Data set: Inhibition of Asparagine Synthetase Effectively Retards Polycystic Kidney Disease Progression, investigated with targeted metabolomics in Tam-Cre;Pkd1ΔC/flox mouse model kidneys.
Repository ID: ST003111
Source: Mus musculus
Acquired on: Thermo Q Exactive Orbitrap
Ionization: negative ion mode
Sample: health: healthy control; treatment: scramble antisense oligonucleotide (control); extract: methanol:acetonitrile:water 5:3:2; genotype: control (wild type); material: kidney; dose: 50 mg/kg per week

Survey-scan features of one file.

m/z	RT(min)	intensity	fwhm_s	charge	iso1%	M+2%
417.341	3.07	2.2e6	3	1	23	3
729.625	3.07	1.4e6	3	1	54	15
116.929	3.08	9.3e7	3	1	0	3
117.929	3.08	1.1e7	9	-	-	-
114.934	3.08	4.6e6	12	-	-	-
136.892	3.08	1.8e6	2	-	-	-
112.986	3.09	1.4e6	4	-	-	-
611.544	3.11	6.1e6	2	1	41	8
136.892	3.11	1.2e6	6	-	-	-
116.929	3.11	6.6e7	1	-	-	-
281.249	3.11	3.9e7	2	1	20	2
377.236	3.11	1.0e6	2	1	17	4
118.927	3.12	2.3e6	2	-	-	-
116.929	3.13	8.1e7	2	-	-	-
117.929	3.13	9.3e6	4	-	-	-
134.895	3.13	3.9e6	6	-	-	-
136.892	3.13	1.2e6	1	-	-	-
116.929	3.15	7.4e7	2	-	-	-
112.986	3.15	1.1e6	2	-	-	-
307.264	3.18	1.6e6	2	1	20	-
117.929	3.19	8.9e6	2	1	7	-
112.986	3.20	1.3e6	2	-	-	-
116.929	3.21	6.8e7	1	-	-	-
116.929	3.22	8.5e7	4	-	-	-
117.929	3.22	9.8e6	4	-	-	-
114.934	3.22	4.3e6	14	-	-	-
106.041	3.22	1.3e6	4	-	-	-
83.025	3.22	9.5e5	1	-	-	-
136.892	3.23	1.7e6	5	-	-	-
269.249	3.23	3.6e6	3	1	19	2
599.544	3.23	9.0e5	3	1	36	7
747.518	3.27	9.8e6	8	1	42	10
117.929	3.27	9.4e6	2	-	-	-
417.322	3.27	1.2e6	3	1	25	-
393.278	3.27	7.9e5	2	1	25	30
134.895	3.28	1.8e6	1	-	-	-
112.986	3.28	1.1e6	2	-	-	-
116.929	3.32	7.1e7	5	1	0	1
269.249	3.32	3.7e6	2	1	19	2
721.503	3.32	1.1e6	9	1	38	-
116.929	3.35	6.8e7	1	-	-	-
145.963	3.36	2.1e6	4	-	-	-
117.929	3.36	8.1e6	2	-	-	-
509.362	3.37	5.0e6	52	-	-	-
536.381	3.37	1.1e6	78	-	-	-
116.929	3.37	7.9e7	2	1	0	-
114.934	3.37	4.1e6	4	-	-	-
136.892	3.37	2.1e6	2	-	-	-
112.986	3.38	1.0e6	2	-	-	-
511.358	3.40	2.0e6	50	-	-	-
117.929	3.42	8.2e6	1	-	-	-
773.534	3.42	1.9e6	9	1	41	12
136.892	3.43	1.8e6	2	-	-	-
159.939	3.44	8.7e5	2	-	-	-
116.929	3.44	7.3e7	4	-	-	-
117.929	3.44	8.5e6	3	1	7	-
116.929	3.47	8.3e7	2	-	-	-
117.929	3.47	9.8e6	2	-	-	-
134.895	3.47	8.2e6	13	-	-	-
114.934	3.47	4.1e6	8	-	-	-
136.892	3.47	2.5e6	6	-	-	-
159.939	3.47	9.0e5	2	-	-	-
135.895	3.47	7.9e5	15	-	-	-
145.963	3.49	2.0e6	1	-	-	-
145.963	3.51	1.9e6	1	-	-	-
116.929	3.51	7.5e7	2	-	-	-
159.939	3.53	9.0e5	2	-	-	-
510.365	3.54	1.6e6	44	-	-	-
117.929	3.55	9.5e6	3	-	-	-
136.892	3.55	9.5e5	1	-	-	-
114.934	3.55	4.3e6	2	-	-	-
116.928	3.58	8.8e7	1	-	-	-
117.929	3.58	1.0e7	2	-	-	-
145.963	3.58	2.0e6	6	-	-	-
136.892	3.60	1.6e6	2	-	-	-
118.933	3.60	9.4e5	7	-	-	-
116.928	3.60	1.0e8	1	-	-	-
114.934	3.60	5.3e6	3	-	-	-
341.174	3.60	2.2e6	27	-	-	-
159.939	3.60	1.2e6	3	-	-	-
136.892	3.61	1.6e6	2	-	-	-
158.939	3.63	1.2e7	21	-	-	-
216.854	3.63	1.4e6	14	-	-	-
343.171	3.63	8.3e5	18	-	-	-
117.929	3.64	1.5e7	4	-	-	-
613.560	3.64	3.0e6	5	1	37	-
283.264	3.64	3.5e7	4	-	-	-
445.372	3.64	1.3e6	4	-	-	-
116.928	3.65	1.3e8	2	-	-	-
158.939	3.66	1.3e7	7	1	2	-
114.934	3.66	7.1e6	2	-	-	-
284.268	3.66	6.8e6	4	1	9	1
118.933	3.66	1.1e6	5	-	-	-
145.963	3.66	2.1e6	4	-	-	-
379.252	3.67	9.1e5	4	-	-	-
116.928	3.67	1.4e8	2	1	0	3
117.929	3.67	1.7e7	4	-	-	-
114.934	3.68	7.2e6	2	-	-	-
159.939	3.69	1.5e6	8	-	-	-
116.928	3.70	1.4e8	3	1	0	-
